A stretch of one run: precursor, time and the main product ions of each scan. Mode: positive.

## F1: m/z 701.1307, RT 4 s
**++ (5-20%)** 240.1206	270.9979	295.0400	304.9556	309.2128	369.2211	370.2437	475.1144	493.3247	525.4392	554.0401	581.4445	597.1281	603.3553	611.2650	642.1440	653.6292	688.5560
**+++ (20-50%)** 224.2572	372.2463	374.3558	464.1322	522.4415	620.5514	641.2421	658.0018	665.4384	668.2018	684.3625	693.1299
**++++ (50-100%)** 636.9086	682.6840	683.5172

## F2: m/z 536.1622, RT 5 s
**+ (0-5%)** 147.0652	225.0419	326.9643	355.0686	503.1059
**++ (5-20%)** 167.0550	221.0835	223.0627	239.0940	341.0169	359.0276
**+++ (20-50%)** 149.0444	344.9752	415.0352
**++++ (50-100%)** 281.0504	299.0609

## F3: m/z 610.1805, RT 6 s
**+ (0-5%)** 167.0549	225.0420	266.9981	344.9752	489.0560
**++ (5-20%)** 149.0445	239.0942	281.0504	400.9838	415.0352	418.9942
**+++ (20-50%)** 221.0836	285.0089	299.0610
**++++ (50-100%)** 355.0689

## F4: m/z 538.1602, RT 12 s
**+ (0-5%)** 147.0655	222.0838	224.0625	241.0901	328.9618	341.0180	342.0172	357.0654	419.8524	478.8628
**++ (5-20%)** 150.0434	169.0513	221.0832	223.0636	225.0548	239.0939	343.0153	344.9749	345.9750	359.0273	360.0266	415.0339	416.0355	505.1009
**+++ (20-50%)** 151.0411	167.0550	281.0505	282.0510	300.0614	346.9731	361.0250
**++++ (50-100%)** 149.0445	283.0476	299.0610	301.0580	417.0336

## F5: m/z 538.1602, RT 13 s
**+ (0-5%)** 282.0907
**++ (5-20%)** 281.0596	283.0950	520.2518
**+++ (20-50%)** 505.1889
**++++ (50-100%)** 521.2245

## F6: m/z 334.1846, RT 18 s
**++ (5-20%)** 99.1069	101.0324	109.1370	125.0860	143.1776	149.0937	155.1238	157.0468	167.1909	183.1350	184.0723	187.1753	191.1857	227.0848	241.2026	257.2995	274.2491	283.0909	285.2320	286.2996	288.1831	290.1263	290.7612	317.8855
**+++ (20-50%)** 97.1261	113.0060	115.0725	123.1212	169.0862	171.1639	271.2596	272.1576	289.2406	299.2396
**++++ (50-100%)** 316.2082	317.1733

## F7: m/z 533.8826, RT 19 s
**++ (5-20%)** 153.1604	157.1502	228.2890	307.2793	311.2539	315.3459	330.2019	335.1195	343.2200	369.2290	397.3725	404.3265	415.3930	416.0847	419.0032	421.3000	429.4512	433.2592	436.1994	439.3050	445.2801	459.5196	475.6593	486.2120	491.0453	499.3677	505.4658	524.3331
**+++ (20-50%)** 471.3767	474.3742	489.2927	490.1838	515.3611	517.4474	525.2917
**++++ (50-100%)** 516.3317

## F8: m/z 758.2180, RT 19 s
**+ (0-5%)** 147.0667	223.0627	326.9647	342.9938	400.9821	554.5209	647.9107
**++ (5-20%)** 285.0083	429.0870	475.0017
**+++ (20-50%)** 167.0548	221.0833	225.0420	239.0939	341.0168	344.9750	355.0691	415.0347
**++++ (50-100%)** 149.0442	281.0500	299.0606	359.0269

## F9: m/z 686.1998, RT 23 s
**++ (5-20%)** 106.8860	167.0546	222.0826	223.0771	226.0420	227.0372	240.0957	281.0492	283.0469	285.0087	286.0079	287.0051	299.0609	300.0585	301.0576	342.0179	400.9855	402.9821	418.9951	420.9947	429.0868	430.0871	476.9986
**+++ (20-50%)** 221.0834	225.0419	239.0937	341.0163	343.0150	356.0710	431.0854
**++++ (50-100%)** 149.0442	355.0693	357.0661	359.0273	360.0280	361.0243

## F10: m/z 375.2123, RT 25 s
**+ (0-5%)** 169.0438	185.0942	212.8564	265.3105	277.0310	289.9874	298.9390	300.9990	332.0479
**++ (5-20%)** 155.1032	162.0512	205.1353	214.2437	231.1408	233.1988	247.0386	255.0852	263.8951	275.1757	287.1944	294.3339	312.3220	313.6820	314.9795	315.6753	327.1117	333.1065	334.1732	335.0309	339.3169	345.1432	359.1189
**+++ (20-50%)** 263.1363	331.0730	358.0962
**++++ (50-100%)** 357.1014

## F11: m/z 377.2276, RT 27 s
**++ (5-20%)** 109.0109	113.1332	118.0213	125.1002	126.1380	151.1888	151.8952	169.0258	183.1178	229.0950	250.2382	253.1339	262.8418	265.2729	275.2849	283.2631	285.2679	296.2949	301.3101	303.1973	313.3230	314.3192	331.3636	335.2737	345.3468	351.2050	361.0692	362.3892
**+++ (20-50%)** 279.2725	319.2527	333.1268	342.2002
**++++ (50-100%)** 317.2397	341.2816	359.2393	360.1273

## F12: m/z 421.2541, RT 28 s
**+ (0-5%)** 173.2138	177.1642	213.9422	291.2632	380.2139	382.9513	405.1398
**++ (5-20%)** 155.1094	170.0333	233.1674	234.2460	267.2048	281.1874	285.0545	290.2749	293.2239	295.1084	298.9000	315.1560	337.1306	339.1178	340.1748	345.3653	349.2810	358.0968	375.4351	378.0592	385.3609	412.2580
**+++ (20-50%)** 359.1235	361.1973	363.3094	376.2644	377.2322	404.2409
**++++ (50-100%)** 403.2575

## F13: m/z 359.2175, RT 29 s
**+ (0-5%)** 217.9943	261.2509	270.0201
**++ (5-20%)** 115.0963	122.9601	154.1549	183.0527	197.0269	199.0481	211.0270	213.1722	223.1792	227.0952	255.1984	269.1971	284.1100	285.1146	288.9701	291.2053	292.7682	296.2273	299.8745	311.1103	313.2569	315.1542	318.0987	324.1725	325.1497	329.0898
**+++ (20-50%)** 271.1935	299.0281	301.0434	314.1454	323.3799
**++++ (50-100%)** 341.0774	342.1848

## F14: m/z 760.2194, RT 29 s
**++ (5-20%)** 151.0410	167.0548	222.0824	223.0779	231.8165	285.0088	295.1057	334.9216	343.0162	356.0703	430.0888	505.1064	534.4319	601.2722	700.3341
**+++ (20-50%)** 221.0831	225.0424	239.0944	281.0504	282.0494	283.0470	300.0614	341.0154	355.0675	357.0657	359.0271	360.0273	361.0238	415.0349	416.0349	429.0857	431.0861
**++++ (50-100%)** 149.0442	299.0602	301.0573	417.0332

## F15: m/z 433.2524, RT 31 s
**+ (0-5%)** 212.9465
**++ (5-20%)** 320.9180	322.9133
**+++ (20-50%)** 208.9520	210.9491
**++++ (50-100%)** 98.9839

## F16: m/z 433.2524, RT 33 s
**+ (0-5%)** 85.1079	99.0209	178.9952	271.1241	324.0361	329.2414	344.0835	347.1926	348.0680	349.1293	370.2625	373.9923	375.3075	385.2126	386.0136	388.3036	391.1910	391.9476	397.2752	398.2616	403.2779	415.7252
**++ (5-20%)** 209.0493	210.9930	275.3316	289.0947	313.0692	319.1122	322.0349	345.1823	373.0007	389.1808
**+++ (20-50%)** 415.1120	416.3546
**++++ (50-100%)** 321.0342	322.9437

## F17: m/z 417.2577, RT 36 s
**+ (0-5%)** 197.1019	201.0836	207.1143	219.1022	227.2869	241.2493	288.1814	293.3377	339.1742	358.2210	362.1700	389.3268	401.2485
**++ (5-20%)** 211.1766	231.0719	255.1465	271.2199	277.2542	297.2400	299.0485	319.1490	327.2440	329.3735	343.3303	345.0600	354.3134	355.3363	359.1501	360.7734	372.3611	373.0944	374.0665	382.3354
**+++ (20-50%)** 357.1297	400.2170
**++++ (50-100%)** 399.1640

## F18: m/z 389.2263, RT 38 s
**+ (0-5%)** 125.0434	297.1814	304.2019	305.0890	311.9214	329.9502	335.3911
**++ (5-20%)** 167.1313	205.1238	229.0669	235.0992	257.2147	266.0076	271.3012	273.1884	283.3200	287.2226	291.1338	309.2767	313.2853	317.1208	324.2994	326.2845	327.1720	331.1327	341.0622	343.3900	344.2865	345.2131	346.3037	347.8773	361.2561	373.0821
**+++ (20-50%)** 329.1587
**++++ (50-100%)** 371.2976	372.2560

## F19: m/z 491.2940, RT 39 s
**++ (5-20%)** 123.1101	209.0404	251.2749	293.2252	303.1797	323.2909	329.2844	336.2790	336.9775	361.3071	385.3797	389.2527	401.4435	415.2913	417.3854	419.3530	420.3232	428.7377	445.1299	449.5190	454.3521	455.3911	457.2934	461.2236	469.8225	481.9638
**+++ (20-50%)** 393.2193	403.3142	432.0134	433.1882	446.5291	447.3267	456.3831	474.3502
**++++ (50-100%)** 431.2673	473.2944

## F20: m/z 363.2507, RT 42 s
**+ (0-5%)** 219.1686	233.0161	245.8767	251.0656	275.3400	281.1487	285.2600	287.2165	299.1806	301.1459	305.1368	309.2941	317.2643	319.0495	328.2503	347.1147
**++ (5-20%)** 303.0141	318.1861	327.3718	346.2591
**+++ (20-50%)** 99.0053	149.0513	265.1732
**++++ (50-100%)** 247.0832	345.2247

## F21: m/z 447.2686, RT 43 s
**+ (0-5%)** 307.2292	343.0310	389.2806	403.3492	412.2194
**++ (5-20%)** 141.0105	289.2501	387.1664	429.0811	430.2162
**++++ (50-100%)** 431.2090

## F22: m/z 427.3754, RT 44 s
**+ (0-5%)** 167.1643	181.2101	221.0918	227.0066	267.1252	270.1435	275.2311	279.1578	281.1841	295.1703	313.1229	322.0832	336.9389	341.0500	353.1896	391.0880	392.2380	410.1801
**++ (5-20%)** 111.0164	129.0175	203.0698	339.2483	367.2441	383.0590	409.2354
**+++ (20-50%)** 185.0630	287.1565	297.1620
**++++ (50-100%)** 269.1636	315.2448

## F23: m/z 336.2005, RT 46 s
**+ (0-5%)** 112.9130	115.1449	173.0886	179.2019	215.1177	218.2632	220.1635	225.1016	232.2760	257.0724	263.9882	282.3025
**++ (5-20%)** 97.0585	101.1123	122.9780	155.1366	164.1559	169.1309	184.1325	199.8764	201.1248	206.1256	219.1709	228.2502	248.1594	261.1275	273.2249	276.1337	278.1475	285.2728	293.1369	300.2640	301.2116	319.7516
**++++ (50-100%)** 318.0919	319.1474

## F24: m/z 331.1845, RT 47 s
**++ (5-20%)** 121.1217	129.0956	145.0944	148.9192	155.0382	161.1864	167.1199	169.0273	173.2052	175.0372	177.0244	183.1717	187.1183	191.0618	197.0832	203.0977	210.9880	227.2595	231.1990	238.9348	241.1007	254.0124	258.1822	269.2209	276.9372	283.2837	285.2085	287.2351	289.3256
**+++ (20-50%)** 259.1010	268.1593
**++++ (50-100%)** 253.1286	254.9630	271.0306	313.2480	314.0791

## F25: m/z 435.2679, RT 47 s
**+ (0-5%)** 95.1237	114.8853	208.9524	303.9165	364.4438	393.4417	420.9084
**++ (5-20%)** 212.9454
**+++ (20-50%)** 210.9497
**++++ (50-100%)** 98.9839

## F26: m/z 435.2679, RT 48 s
**+ (0-5%)** 208.9770	249.1880	318.2932	336.2433	346.0894	347.1316	361.1113	372.3026	377.3687	394.8508	400.1960
**++ (5-20%)** 210.9857	212.9767	223.2592	227.1609	305.0067	309.2766	321.9095	323.9117	324.9792	345.0609	362.9910	373.6523	375.1043	376.0293	389.1151	390.2749	391.3094	399.1996	404.9518	407.9785	423.7263
**+++ (20-50%)** 320.9503	418.2196
**++++ (50-100%)** 322.8924	417.2635

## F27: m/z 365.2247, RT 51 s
**++++ (50-100%)** 97.9071	137.0957	162.9642	163.9646	203.0509	352.1091

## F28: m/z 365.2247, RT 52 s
**+ (0-5%)** 115.0607	135.1161	151.1142	156.0310	221.2267	245.1775	248.0248	267.3028	287.1884	297.3632	323.1035	330.2174	333.1221	335.9727
**++ (5-20%)** 123.0999	209.1590	214.1866	217.2762	223.2054	247.0624	249.1056	251.2267	263.2350	277.1885	283.1396	291.2688	293.2008	299.1856	307.2572	319.3146	321.3727	324.0276	346.3810
**+++ (20-50%)** 305.0492	348.1831
**++++ (50-100%)** 347.1671

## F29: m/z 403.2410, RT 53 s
**+ (0-5%)** 121.0711	181.1627	244.2245	261.1092	271.9867	275.2948	303.2893	331.2808	347.2001
**++ (5-20%)** 211.2327	227.2192	245.0943	247.1790	271.1702	281.2498	287.2288	311.2101	319.8899	339.1306	341.1418	344.2038	345.1376	358.3120	359.1536	359.9497	363.9084	367.2106	368.1979	375.2103	384.6786
**+++ (20-50%)** 255.2180	329.3405	340.2044	343.2660
**++++ (50-100%)** 385.3759	386.3316

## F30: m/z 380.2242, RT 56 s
**+ (0-5%)** 102.0706	125.0878	167.0840	199.2185	218.1233	226.2590	231.1672	237.2360	250.1971	254.2431	278.3504	283.0056	283.8919	295.0168	298.6853	308.1873	322.8642	328.0608	330.9136	334.3823	350.0190	352.0663
**++ (5-20%)** 131.1291	293.1007	317.1738	319.0999	320.0437	321.1443	322.1057	327.2416	345.1602	364.2729	371.1760
**+++ (20-50%)** 336.9736
**++++ (50-100%)** 362.2267	363.1433

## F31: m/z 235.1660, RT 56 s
**+ (0-5%)** 113.0595	118.0252	123.0795	151.0746	161.0950	173.1388	174.1453	175.1119	175.1468	177.0919	177.1269	179.1057	189.0887	193.0866	193.1215	202.0802	217.1221	217.1571	217.1932	218.1084
**++++ (50-100%)** 235.1683

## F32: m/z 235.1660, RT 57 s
**+ (0-5%)** 105.0678	123.1621	125.0157	133.0762	147.0666	151.1917	191.0608	199.9876	203.0423	205.1619
**++ (5-20%)** 111.1255	135.1606	165.1276	175.0275	179.1461	193.1991	193.9379	218.2254
**++++ (50-100%)** 217.1743

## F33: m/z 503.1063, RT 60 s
**+ (0-5%)** 212.9904	253.1034	274.8658	283.1916	313.2634	327.2502	329.1973	385.1372	411.2217	413.1644	427.3209	428.0269	455.1737	462.8572	466.6865	467.3169	473.1772
**++ (5-20%)** 221.2102	266.9618	281.9115	299.2039	341.0363	375.1306	398.1735	399.2861	405.0344	439.7994	440.9176	443.1226	445.1043	458.9190	468.2607	486.2110
**+++ (20-50%)** 415.1254	485.4492
**++++ (50-100%)** 281.0087

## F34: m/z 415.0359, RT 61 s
**+ (0-5%)** 239.1306	271.2968	279.2886	299.2398	343.0962	356.0848
**++ (5-20%)** 177.1963	209.0890	211.1431	227.2258	228.8771	241.1409	252.1835	255.2097	265.2600	267.1996	269.2520	270.2805	273.1624	283.2030	285.2455	327.0981	331.1572	336.8069	341.2672	357.1756	369.3604	370.2439	371.4402	374.2393	379.1633	380.7072	383.3580	398.2270
**+++ (20-50%)** 355.0099
**++++ (50-100%)** 397.2160

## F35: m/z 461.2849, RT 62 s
**++ (5-20%)** 138.9753	141.0666	212.2297	230.0332	241.1063	244.9650	328.2935	340.2264	375.9335	389.0744	415.3546	417.9395	425.0749	433.2532	440.0546
**+++ (20-50%)** 183.0752	218.1440	243.2994	255.1029	269.3043	270.0988	289.1835	329.2214	331.1439	357.2168	370.9551	373.1554	398.1965	416.2310	417.0762	441.8893
**++++ (50-100%)** 363.2866	401.1324	426.3319	443.2395	444.2606

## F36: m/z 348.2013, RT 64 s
**+ (0-5%)** 97.1310	101.0910	122.1088	123.0763	136.1348	138.0980	139.9614	159.1677	165.0571	167.9751	235.2720	242.0529	257.1210	263.1081	273.2390	274.2372	290.2032	297.2704	304.1246	304.9522	333.2609	337.1508	339.9936
**++ (5-20%)** 183.1474	211.2653	271.2537	285.2262	288.0622	289.0265	303.2570	307.1729
**+++ (20-50%)** 313.2281	330.0498
**++++ (50-100%)** 331.3188

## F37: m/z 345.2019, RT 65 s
**++ (5-20%)** 123.1024	153.0350	164.9776	168.0995	182.1174	183.0098	189.1224	195.1502	207.2607	212.0589	226.8215	229.2080	233.1841	234.9291	239.0471	255.0112	257.1646	264.9107	272.9887	275.2814	286.2986	287.0793	297.1268	299.2455	300.2951	310.2434	317.2849	329.2170
**+++ (20-50%)** 259.1967	271.2324	282.1174	285.2635	301.0923	345.1976
**++++ (50-100%)** 327.1614	328.1927

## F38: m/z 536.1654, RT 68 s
**+ (0-5%)** 147.0651	225.0420	326.9651	355.0688	503.1054
**++ (5-20%)** 167.0551	221.0836	223.0630	239.0943	341.0171	359.0276
**+++ (20-50%)** 149.0446	344.9755	415.0356
**++++ (50-100%)** 281.0505	299.0611

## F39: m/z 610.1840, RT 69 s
**+ (0-5%)** 167.0550	225.0422	266.9978	344.9754
**++ (5-20%)** 149.0446	239.0942	281.0505	400.9838	415.0357	418.9944
**+++ (20-50%)** 221.0837	285.0090	299.0610
**++++ (50-100%)** 355.0691

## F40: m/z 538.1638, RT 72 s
**+ (0-5%)** 147.0651	168.0534	222.0836	224.0623	240.0935	241.0908	341.0156	342.0172	357.0666
**++ (5-20%)** 150.0431	169.0512	221.0836	223.0639	225.0589	239.0936	328.9623	343.0142	344.9745	345.9752	359.0269	360.0289	415.0346	416.0353	505.1070
**+++ (20-50%)** 151.0410	167.0547	281.0503	282.0504	300.0608	346.9729	361.0244
**++++ (50-100%)** 149.0443	283.0474	299.0607	301.0578	417.0333

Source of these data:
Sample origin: Homo sapiens
Acquired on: LTQ Orbitrap Velos
Study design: Lipidomics of primary human lung fibroblasts infected with recombinant MERS coronavirus (icMERS-CoV) or mock-infected, sampled over a 0 to 48 h time course. The design aims to capture host lipid responses to infection.
Run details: time: 12 h; material: primary lung fibroblasts; treatment: mock infection (control); method: lipidomics LC-MS/MS, HSST3 column, positive mode
Title: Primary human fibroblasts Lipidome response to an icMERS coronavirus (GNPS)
